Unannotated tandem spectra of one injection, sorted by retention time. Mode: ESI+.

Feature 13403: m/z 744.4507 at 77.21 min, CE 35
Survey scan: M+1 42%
265.178 (3), 268.896 (4), 309.142 (3), 343.165 (5), 353.035 (4), 419.118 (4), 431.189 (2), 441.375 (3), 447.302 (5), 463.152 (3), 485.222 (4), 621.247 (2), 623.379 (4), 665.421 (2), 683.228 (9), 727.299 (100)

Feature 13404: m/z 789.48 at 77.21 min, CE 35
268.876 (26), 282.119 (82), 309.238 (58), 383.977 (33), 669.010 (88), 772.501 (100)

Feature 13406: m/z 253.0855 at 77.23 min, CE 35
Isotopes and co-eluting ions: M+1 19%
110.923 (3), 127.147 (4), 129.128 (10), 133.052 (3), 135.059 (5), 138.849 (4), 141.904 (2), 145.038 (3), 151.031 (100), 152.194 (10), 167.187 (6), 179.080 (6), 191.117 (4), 193.001 (4), 195.186 (5), 211.012 (6), 217.209 (13), 223.165 (2), 225.260 (9), 235.151 (76), 238.145 (12), 239.175 (2)

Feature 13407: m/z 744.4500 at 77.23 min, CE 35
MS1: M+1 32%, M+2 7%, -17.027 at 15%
251.179 (4), 255.157 (3), 269.178 (2), 314.852 (3), 352.968 (3), 357.193 (5), 400.899 (6), 402.970 (3), 515.012 (5), 551.458 (3), 623.542 (5), 639.007 (4), 709.013 (3), 727.237 (100)

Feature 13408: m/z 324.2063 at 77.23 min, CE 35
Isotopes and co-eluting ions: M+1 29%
212.025 (2), 268.201 (100)

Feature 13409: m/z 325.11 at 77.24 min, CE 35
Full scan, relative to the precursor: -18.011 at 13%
162.945 (3), 212.147 (3), 259.035 (4), 265.268 (2), 268.163 (100), 269.161 (88), 270.959 (3), 288.288 (4), 288.990 (19), 307.158 (16)

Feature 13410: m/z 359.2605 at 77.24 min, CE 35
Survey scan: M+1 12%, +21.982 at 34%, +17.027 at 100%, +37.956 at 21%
239.135 (4), 265.235 (13), 315.316 (3), 323.275 (7), 341.217 (100)

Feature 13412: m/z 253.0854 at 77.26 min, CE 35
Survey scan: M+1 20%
107.038 (5), 123.015 (3), 128.956 (13), 136.932 (5), 150.955 (100), 152.007 (4), 165.151 (3), 175.163 (4), 179.044 (8), 192.128 (4), 193.060 (6), 196.993 (3), 207.129 (4), 210.892 (4), 211.875 (4), 216.962 (3), 222.798 (4), 225.073 (20), 234.041 (5), 235.166 (33), 238.302 (3), 253.088 (55)

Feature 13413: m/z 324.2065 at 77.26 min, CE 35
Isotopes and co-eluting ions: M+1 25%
212.111 (2), 268.144 (100)

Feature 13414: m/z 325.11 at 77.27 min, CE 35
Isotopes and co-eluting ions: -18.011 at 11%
126.927 (2), 183.237 (2), 205.055 (3), 211.831 (2), 247.251 (2), 253.202 (3), 259.070 (2), 268.148 (100), 269.241 (71), 271.044 (3), 288.968 (20), 307.306 (14)

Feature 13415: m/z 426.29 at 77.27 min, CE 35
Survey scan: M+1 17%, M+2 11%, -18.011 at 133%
161.094 (58), 192.813 (84), 222.826 (59), 227.190 (36), 264.243 (21), 271.918 (50), 281.078 (17), 334.220 (22), 335.794 (33), 339.202 (63), 380.452 (23), 391.426 (14), 407.867 (40), 408.662 (100)

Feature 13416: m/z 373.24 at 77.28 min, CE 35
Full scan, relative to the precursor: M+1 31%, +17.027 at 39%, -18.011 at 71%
117.053 (5), 147.159 (4), 160.858 (5), 187.056 (6), 197.073 (7), 202.791 (3), 227.154 (8), 254.899 (3), 260.914 (3), 265.272 (6), 269.332 (16), 271.163 (4), 279.233 (18), 280.245 (3), 281.101 (6), 285.023 (3), 295.006 (2), 324.167 (3), 331.676 (4), 337.359 (12), 355.265 (100), 356.327 (9)

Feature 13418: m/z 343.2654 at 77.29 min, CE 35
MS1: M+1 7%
307.252 (4), 325.254 (100)

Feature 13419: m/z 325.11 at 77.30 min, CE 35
127.069 (3), 145.117 (3), 179.210 (2), 194.098 (2), 229.018 (3), 252.859 (3), 258.889 (4), 265.068 (3), 268.153 (100), 269.229 (96), 271.019 (3), 279.212 (3), 287.864 (3), 288.851 (14), 307.239 (18)

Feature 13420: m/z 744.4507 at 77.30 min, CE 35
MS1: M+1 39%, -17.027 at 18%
220.894 (2), 269.163 (11), 270.278 (2), 300.268 (3), 395.321 (3), 398.246 (2), 645.302 (4), 677.944 (2), 683.335 (2), 710.613 (2), 727.433 (10), 728.338 (100), 736.416 (3), 740.604 (3)

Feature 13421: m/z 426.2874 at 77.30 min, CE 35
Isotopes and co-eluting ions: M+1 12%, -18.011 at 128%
133.130 (17), 149.091 (16), 185.204 (23), 266.995 (11), 281.331 (85), 296.999 (12), 341.161 (12), 352.212 (55), 355.405 (31), 369.786 (9), 380.033 (19), 381.417 (8), 385.200 (46), 407.755 (36), 408.417 (100), 411.274 (22)

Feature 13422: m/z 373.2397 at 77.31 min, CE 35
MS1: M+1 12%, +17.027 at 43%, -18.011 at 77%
117.063 (4), 171.021 (3), 197.049 (9), 201.070 (4), 205.946 (7), 243.155 (3), 257.039 (6), 265.283 (5), 268.731 (4), 271.151 (3), 272.955 (3), 275.201 (4), 279.344 (16), 281.196 (11), 315.296 (3), 327.337 (5), 331.837 (7), 337.287 (7), 355.152 (100), 356.216 (10), 357.363 (3), 363.828 (6)

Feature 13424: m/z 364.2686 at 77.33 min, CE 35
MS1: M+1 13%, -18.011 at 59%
110.882 (12), 122.913 (18), 149.014 (14), 161.175 (7), 165.177 (9), 169.076 (18), 173.188 (22), 175.116 (22), 176.878 (6), 179.213 (6), 182.158 (5), 223.103 (7), 254.250 (6), 270.984 (11), 277.168 (20), 294.872 (12), 301.043 (8), 328.285 (6), 329.059 (27), 333.184 (10), 346.224 (100), 347.358 (43)

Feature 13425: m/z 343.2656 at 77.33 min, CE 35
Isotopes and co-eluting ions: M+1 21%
307.189 (4), 325.272 (100)

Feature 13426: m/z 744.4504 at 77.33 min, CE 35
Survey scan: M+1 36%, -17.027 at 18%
270.298 (3), 313.734 (8), 316.127 (3), 398.230 (3), 489.151 (2), 534.464 (6), 604.272 (2), 699.268 (3), 727.337 (4), 728.357 (100)

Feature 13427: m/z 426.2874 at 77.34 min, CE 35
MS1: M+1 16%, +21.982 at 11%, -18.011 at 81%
174.978 (3), 187.076 (6), 211.218 (3), 225.076 (5), 233.206 (6), 236.155 (10), 245.253 (5), 253.075 (5), 307.341 (3), 344.955 (9), 380.357 (4), 384.193 (2), 385.062 (25), 398.240 (7), 408.080 (100), 408.980 (7)

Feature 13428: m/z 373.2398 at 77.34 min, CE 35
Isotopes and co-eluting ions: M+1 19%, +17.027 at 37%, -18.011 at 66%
116.995 (4), 175.125 (5), 189.025 (3), 215.989 (5), 229.092 (10), 243.165 (10), 245.153 (2), 265.309 (8), 269.300 (8), 279.249 (11), 313.235 (2), 314.108 (8), 323.973 (3), 327.363 (8), 331.713 (2), 337.144 (8), 339.024 (3), 339.764 (8), 355.142 (100), 364.151 (10)

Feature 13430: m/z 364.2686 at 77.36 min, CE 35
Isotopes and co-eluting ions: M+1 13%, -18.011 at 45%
104.975 (7), 109.087 (7), 123.043 (5), 139.002 (5), 143.036 (16), 148.867 (8), 177.151 (18), 197.222 (10), 203.215 (17), 210.839 (5), 212.923 (11), 221.241 (5), 226.972 (8), 231.138 (4), 237.040 (12), 248.049 (6), 277.085 (12), 305.064 (70), 318.317 (5), 345.893 (61), 346.950 (100), 355.389 (13)

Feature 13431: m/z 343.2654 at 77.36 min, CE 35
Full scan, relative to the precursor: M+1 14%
307.192 (3), 325.282 (100)

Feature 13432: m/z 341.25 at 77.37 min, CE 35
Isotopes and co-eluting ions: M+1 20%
135.014 (3), 230.958 (2), 247.186 (3), 323.245 (100), 332.263 (2)

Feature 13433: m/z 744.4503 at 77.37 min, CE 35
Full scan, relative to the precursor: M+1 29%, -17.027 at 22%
310.039 (5), 313.210 (2), 323.712 (3), 347.101 (3), 359.802 (2), 402.907 (3), 445.315 (3), 446.043 (3), 492.265 (3), 583.464 (2), 601.717 (4), 699.829 (8), 706.824 (8), 727.147 (15), 728.364 (100)

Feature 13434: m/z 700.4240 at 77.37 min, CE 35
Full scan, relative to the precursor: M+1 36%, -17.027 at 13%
236.977 (2), 264.922 (2), 323.066 (2), 444.654 (6), 453.145 (3), 551.412 (4), 577.443 (9), 579.446 (6), 639.324 (4), 665.207 (2), 681.733 (3), 683.289 (100)

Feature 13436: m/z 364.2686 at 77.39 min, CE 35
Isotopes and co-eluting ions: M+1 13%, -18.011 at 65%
120.946 (5), 135.136 (5), 137.037 (4), 146.954 (5), 153.141 (5), 161.009 (4), 162.887 (10), 168.913 (8), 173.099 (6), 191.195 (5), 195.251 (6), 223.111 (4), 231.158 (6), 245.063 (10), 277.331 (11), 279.139 (5), 295.271 (6), 305.197 (57), 323.077 (5), 343.232 (6), 346.063 (100), 347.226 (51)

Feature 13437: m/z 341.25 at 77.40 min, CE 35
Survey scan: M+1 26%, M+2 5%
135.103 (3), 143.132 (3), 210.980 (2), 231.082 (2), 247.183 (4), 305.177 (3), 323.270 (100)

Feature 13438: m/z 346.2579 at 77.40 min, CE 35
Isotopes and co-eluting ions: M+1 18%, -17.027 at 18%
130.918 (11), 148.997 (21), 153.957 (17), 154.917 (28), 156.954 (12), 165.004 (26), 187.999 (17), 207.235 (28), 212.997 (19), 235.048 (19), 252.216 (18), 253.261 (17), 255.034 (15), 269.215 (23), 275.213 (100), 281.078 (24), 293.197 (93), 294.797 (48), 296.719 (19), 300.296 (21), 311.275 (19), 315.158 (49)

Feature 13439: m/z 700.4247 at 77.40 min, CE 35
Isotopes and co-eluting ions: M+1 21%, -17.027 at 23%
251.315 (4), 269.163 (4), 279.260 (3), 283.161 (3), 312.997 (3), 353.135 (2), 396.998 (7), 403.198 (3), 440.956 (3), 441.728 (3), 489.047 (5), 499.379 (3), 513.804 (4), 535.323 (6), 579.424 (4), 595.169 (6), 600.432 (2), 612.555 (3), 639.095 (3), 683.299 (100), 684.943 (5)

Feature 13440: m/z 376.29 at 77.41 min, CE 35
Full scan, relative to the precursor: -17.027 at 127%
125.092 (6), 141.006 (5), 155.152 (3), 183.899 (8), 207.170 (10), 216.972 (9), 228.094 (3), 251.317 (6), 267.280 (3), 279.191 (16), 308.162 (5), 316.341 (13), 327.260 (14), 334.235 (3), 341.232 (50), 357.662 (5), 358.880 (100)

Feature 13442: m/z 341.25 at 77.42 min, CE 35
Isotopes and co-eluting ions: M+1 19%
121.084 (3), 305.168 (4), 323.295 (100)

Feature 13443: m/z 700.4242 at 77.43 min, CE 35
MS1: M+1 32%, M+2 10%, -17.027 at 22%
269.199 (3), 307.297 (2), 309.144 (2), 401.161 (3), 683.287 (100)

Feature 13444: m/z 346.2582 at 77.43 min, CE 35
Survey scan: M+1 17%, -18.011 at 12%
135.146 (7), 154.975 (9), 168.998 (6), 183.032 (7), 197.112 (8), 207.028 (11), 210.998 (9), 223.231 (10), 235.137 (18), 255.241 (7), 257.298 (12), 269.278 (8), 271.247 (6), 275.289 (43), 293.269 (29), 297.284 (11), 302.963 (6), 311.346 (12), 314.949 (13), 327.292 (10), 328.211 (100), 329.162 (28)

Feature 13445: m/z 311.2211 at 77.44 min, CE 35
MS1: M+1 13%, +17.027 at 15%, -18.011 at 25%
195.204 (2), 197.102 (3), 213.121 (2), 225.166 (6), 247.300 (2), 251.179 (3), 253.158 (11), 269.177 (2), 275.238 (16), 293.292 (100)

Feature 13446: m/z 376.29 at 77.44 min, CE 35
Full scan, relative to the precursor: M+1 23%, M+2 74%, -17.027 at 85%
161.176 (11), 173.148 (25), 174.813 (12), 186.939 (24), 191.077 (23), 191.851 (8), 192.903 (7), 218.855 (11), 222.024 (7), 237.187 (10), 267.315 (6), 280.925 (8), 284.221 (6), 285.347 (35), 327.191 (77), 331.388 (15), 333.926 (9), 340.739 (28), 345.107 (17), 358.312 (41), 359.124 (100), 367.122 (10)

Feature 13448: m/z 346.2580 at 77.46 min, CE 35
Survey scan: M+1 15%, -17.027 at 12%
113.027 (12), 137.151 (10), 165.141 (12), 177.179 (9), 191.037 (11), 193.178 (16), 195.030 (10), 207.139 (16), 221.185 (16), 235.202 (14), 238.977 (10), 241.241 (10), 257.217 (12), 275.199 (80), 278.972 (17), 288.331 (13), 293.227 (72), 297.215 (15), 301.836 (14), 315.148 (23), 328.296 (100), 329.161 (30)

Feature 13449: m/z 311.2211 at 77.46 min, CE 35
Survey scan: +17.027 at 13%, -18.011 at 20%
182.949 (3), 185.070 (3), 195.053 (2), 197.230 (4), 211.127 (4), 225.097 (2), 227.222 (6), 239.140 (3), 251.266 (4), 253.214 (11), 265.067 (4), 275.239 (15), 293.159 (100)

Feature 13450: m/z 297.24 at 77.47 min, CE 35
152.961 (3), 197.054 (4), 200.950 (2), 221.001 (3), 239.276 (5), 241.223 (2), 243.236 (4), 279.174 (100)

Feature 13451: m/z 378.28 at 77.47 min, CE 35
152.161 (68), 167.147 (54), 184.050 (17), 197.245 (79), 258.204 (24), 278.065 (56), 322.767 (100), 343.146 (86), 360.663 (91)

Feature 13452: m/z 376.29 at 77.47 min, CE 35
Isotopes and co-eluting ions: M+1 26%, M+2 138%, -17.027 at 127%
119.846 (2), 150.885 (2), 161.064 (5), 179.208 (8), 197.112 (4), 204.947 (4), 213.220 (3), 215.276 (3), 245.856 (7), 272.030 (3), 282.327 (3), 295.233 (4), 304.255 (3), 313.112 (10), 316.923 (5), 323.115 (3), 326.353 (5), 335.038 (5), 341.188 (100), 357.121 (3), 358.249 (14), 359.100 (71)

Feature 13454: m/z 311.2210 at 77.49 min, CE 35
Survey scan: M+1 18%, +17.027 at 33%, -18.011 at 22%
157.052 (2), 169.024 (2), 177.057 (4), 185.009 (3), 195.119 (4), 211.046 (4), 237.188 (3), 239.243 (3), 249.245 (2), 251.225 (2), 253.224 (10), 275.291 (15), 293.277 (100)

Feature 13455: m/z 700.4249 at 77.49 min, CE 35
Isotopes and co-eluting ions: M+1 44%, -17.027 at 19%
207.179 (3), 227.197 (3), 251.277 (2), 269.286 (2), 299.132 (2), 309.169 (4), 314.020 (4), 381.275 (3), 397.060 (3), 399.241 (3), 474.101 (2), 534.464 (3), 536.166 (2), 552.043 (2), 578.289 (3), 579.239 (2), 592.251 (2), 640.143 (7), 647.455 (2), 666.239 (3), 683.306 (51), 684.362 (100)

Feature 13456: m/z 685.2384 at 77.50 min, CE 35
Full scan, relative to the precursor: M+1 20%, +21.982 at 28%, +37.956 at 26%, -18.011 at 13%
270.129 (14), 306.049 (12), 313.335 (17), 335.353 (42), 343.026 (21), 407.284 (35), 522.429 (100), 638.362 (83), 644.761 (11), 650.242 (51), 668.459 (16)

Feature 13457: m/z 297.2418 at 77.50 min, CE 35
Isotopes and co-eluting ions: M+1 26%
109.003 (2), 197.123 (9), 211.010 (2), 221.154 (3), 227.102 (2), 239.191 (13), 243.057 (4), 251.015 (2), 253.059 (4), 255.047 (2), 261.202 (6), 279.273 (100), 288.114 (4)

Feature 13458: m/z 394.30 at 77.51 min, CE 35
229.012 (4), 235.083 (11), 293.352 (20), 297.286 (19), 299.998 (36), 319.026 (17), 323.390 (18), 337.156 (65), 341.378 (22), 363.819 (11), 377.389 (100)

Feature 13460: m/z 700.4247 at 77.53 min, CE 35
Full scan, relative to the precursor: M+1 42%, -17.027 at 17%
200.838 (4), 221.169 (4), 256.035 (3), 265.208 (5), 279.051 (3), 295.328 (4), 300.222 (3), 314.065 (10), 323.129 (3), 349.164 (3), 354.395 (3), 401.281 (6), 404.012 (5), 445.105 (5), 521.144 (6), 551.056 (4), 552.397 (5), 638.349 (3), 665.234 (5), 666.484 (4), 683.491 (49), 684.423 (100)

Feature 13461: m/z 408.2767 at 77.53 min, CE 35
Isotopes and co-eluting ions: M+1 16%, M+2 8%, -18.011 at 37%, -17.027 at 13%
167.161 (24), 173.205 (18), 175.080 (19), 183.030 (10), 257.165 (41), 259.079 (26), 264.985 (11), 270.957 (20), 279.162 (10), 284.966 (51), 297.315 (18), 323.261 (31), 327.665 (12), 337.399 (27), 341.416 (80), 359.275 (14), 372.955 (13), 390.439 (100), 391.265 (14)

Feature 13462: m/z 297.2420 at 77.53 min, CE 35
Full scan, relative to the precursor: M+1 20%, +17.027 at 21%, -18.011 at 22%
135.818 (2), 237.265 (2), 239.231 (10), 243.306 (4), 250.879 (4), 279.154 (100), 279.776 (4), 282.284 (2)

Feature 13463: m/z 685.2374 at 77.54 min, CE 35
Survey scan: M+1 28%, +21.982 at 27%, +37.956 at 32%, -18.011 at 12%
219.890 (21), 269.237 (53), 296.175 (34), 341.241 (11), 357.339 (24), 389.213 (36), 434.775 (16), 445.173 (22), 452.480 (19), 464.306 (18), 535.623 (25), 541.071 (88), 579.446 (23), 580.296 (23), 597.185 (13), 640.487 (21), 641.622 (21), 643.618 (20), 666.407 (32), 667.920 (34), 670.656 (49), 675.199 (100)

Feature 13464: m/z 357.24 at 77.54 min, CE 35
133.136 (2), 186.986 (4), 245.215 (18), 263.142 (13), 308.178 (2), 321.313 (6), 339.279 (100), 340.199 (3), 343.297 (4)

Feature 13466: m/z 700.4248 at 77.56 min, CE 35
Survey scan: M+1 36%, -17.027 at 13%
251.234 (6), 269.266 (3), 279.223 (3), 295.208 (3), 312.898 (3), 562.239 (4), 578.460 (3), 596.066 (6), 665.038 (7), 683.293 (68), 684.338 (100)

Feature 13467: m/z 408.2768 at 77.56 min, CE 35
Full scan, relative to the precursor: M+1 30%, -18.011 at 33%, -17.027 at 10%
137.041 (5), 142.962 (17), 147.875 (6), 161.024 (14), 168.847 (10), 185.090 (24), 204.191 (8), 280.896 (11), 295.726 (10), 303.357 (11), 310.370 (12), 323.378 (42), 340.990 (15), 347.231 (7), 354.049 (5), 354.945 (14), 356.988 (29), 359.253 (23), 361.964 (14), 372.751 (31), 390.250 (100), 391.211 (38)

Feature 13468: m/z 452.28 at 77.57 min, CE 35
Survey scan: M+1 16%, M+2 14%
295.262 (2), 403.094 (2), 415.977 (7), 434.163 (100), 435.251 (9)

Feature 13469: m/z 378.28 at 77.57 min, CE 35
108.915 (8), 111.123 (8), 123.037 (8), 144.893 (23), 149.086 (7), 150.990 (20), 161.129 (6), 170.878 (7), 173.158 (5), 185.776 (8), 186.974 (5), 194.964 (12), 205.000 (8), 213.251 (8), 216.931 (32), 259.257 (5), 277.208 (10), 288.873 (11), 300.062 (5), 342.821 (53), 360.370 (100), 361.333 (56)

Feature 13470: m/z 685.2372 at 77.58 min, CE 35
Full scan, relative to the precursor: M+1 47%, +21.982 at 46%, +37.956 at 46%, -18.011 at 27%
264.985 (100), 306.978 (24), 309.158 (14), 315.080 (31), 324.801 (13), 339.963 (30), 343.245 (28), 381.331 (41), 423.929 (21), 453.216 (25), 499.228 (36), 577.739 (24), 580.716 (68), 582.534 (33), 593.474 (43), 596.273 (15), 611.091 (51), 617.073 (17), 639.042 (18), 645.387 (88), 648.925 (92), 667.068 (63)

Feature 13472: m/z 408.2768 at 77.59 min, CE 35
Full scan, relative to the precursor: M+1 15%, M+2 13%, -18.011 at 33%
173.202 (10), 203.983 (10), 211.117 (5), 213.267 (5), 219.255 (12), 224.056 (6), 225.048 (5), 227.012 (12), 297.280 (6), 319.237 (5), 323.400 (34), 327.307 (4), 337.236 (28), 341.347 (15), 348.427 (7), 355.253 (27), 359.245 (16), 362.214 (6), 372.321 (15), 373.224 (19), 390.454 (100), 391.263 (25)

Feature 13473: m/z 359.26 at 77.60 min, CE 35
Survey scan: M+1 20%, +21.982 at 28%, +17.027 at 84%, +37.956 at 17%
121.050 (3), 233.184 (3), 251.241 (30), 265.200 (11), 269.331 (2), 282.110 (2), 283.245 (3), 290.076 (4), 310.158 (2), 313.304 (5), 323.328 (5), 341.335 (100), 350.086 (2)

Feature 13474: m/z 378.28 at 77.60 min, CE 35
133.028 (8), 136.988 (11), 141.027 (16), 151.027 (12), 159.001 (15), 163.183 (14), 169.203 (43), 171.101 (11), 175.225 (15), 177.154 (15), 206.163 (22), 209.253 (7), 226.884 (17), 288.877 (22), 291.276 (18), 302.170 (9), 303.178 (14), 315.290 (8), 329.011 (17), 343.041 (33), 359.978 (91), 360.797 (100)

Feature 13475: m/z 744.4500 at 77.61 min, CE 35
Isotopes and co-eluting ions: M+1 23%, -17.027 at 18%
269.007 (6), 352.992 (4), 356.709 (4), 397.296 (6), 455.389 (7), 459.023 (3), 489.586 (3), 621.214 (3), 624.284 (2), 639.273 (2), 683.341 (9), 727.102 (100), 727.756 (19)

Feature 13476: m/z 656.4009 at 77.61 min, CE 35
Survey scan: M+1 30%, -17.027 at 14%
279.311 (4), 353.009 (3), 356.964 (6), 400.815 (2), 535.364 (2), 552.121 (2), 595.276 (5), 596.799 (3), 611.575 (4), 639.357 (100)

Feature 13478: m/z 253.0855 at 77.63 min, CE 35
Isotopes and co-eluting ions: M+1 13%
118.934 (5), 126.995 (10), 129.053 (13), 135.123 (4), 137.056 (8), 141.140 (5), 149.150 (5), 151.067 (100), 151.986 (19), 153.169 (16), 156.919 (4), 169.027 (8), 177.227 (6), 199.065 (7), 209.828 (5), 211.114 (11), 217.166 (17), 225.145 (36), 232.077 (12), 234.268 (4), 235.118 (59), 238.200 (23)

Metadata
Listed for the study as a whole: food metagenome, blank sample
Acquired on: LTQ-FT (Thermo Fisher Scientific)
Sample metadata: food: Liquid milk; organism: food metagenome
Title: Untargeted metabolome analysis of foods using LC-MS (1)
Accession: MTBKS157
